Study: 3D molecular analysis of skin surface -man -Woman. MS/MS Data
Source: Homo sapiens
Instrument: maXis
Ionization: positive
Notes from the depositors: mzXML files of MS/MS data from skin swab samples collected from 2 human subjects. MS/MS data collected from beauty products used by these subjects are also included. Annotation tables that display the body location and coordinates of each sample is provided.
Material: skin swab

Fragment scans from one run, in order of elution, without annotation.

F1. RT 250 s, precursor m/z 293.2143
98.966 30
117.994 28
142.128 43
160.139 100
167.149 30
186.827 32
273.214 70
274.221 42
275.958 45
291.245 33

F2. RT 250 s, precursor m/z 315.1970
99.978 73
107.090 89
112.995 71
147.963 89
164.799 98
177.034 93
256.143 96
302.051 100
311.218 87
313.207 89

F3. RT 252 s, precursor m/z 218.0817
129.101 31
130.016 36
161.047 100

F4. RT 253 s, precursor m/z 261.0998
147.995 76
211.101 83
234.088 100
244.230 88
259.118 73

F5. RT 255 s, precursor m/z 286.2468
93.071 94
107.094 94
109.105 85
136.127 85
206.913 72
242.969 64
248.011 75
266.254 79
269.145 68
284.173 100

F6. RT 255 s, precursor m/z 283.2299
104.056 65
181.167 90
195.176 83
199.178 100
213.014 75
247.237 55
263.233 58
265.148 62
265.245 59
267.203 59

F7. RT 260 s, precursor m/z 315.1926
131.003 84
135.003 100
137.134 35
193.994 76
221.031 73
228.971 65
234.874 67
260.862 60
296.851 56
313.209 69

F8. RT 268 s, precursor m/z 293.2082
97.967 44
131.012 39
160.137 34
160.160 49
175.028 32
200.049 42
234.965 40
273.219 100
275.000 42
291.228 52

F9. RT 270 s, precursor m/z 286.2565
105.993 82
123.980 39
160.069 72
203.191 82
210.951 91
239.942 89
253.110 100

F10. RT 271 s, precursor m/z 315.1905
147.112 71
194.038 58
202.072 64
220.209 62
221.040 74
254.023 62
255.061 77
266.049 55
270.017 84
313.156 100

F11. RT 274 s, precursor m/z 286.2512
103.078 100
153.142 65
169.129 70
198.042 72
205.858 88
215.052 68
222.834 65
225.237 81
243.223 72
284.147 79

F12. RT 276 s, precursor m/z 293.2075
124.113 7
140.115 10
142.125 8
160.134 100
161.138 11
183.980 7
207.021 6
237.069 8
248.058 8
273.225 6
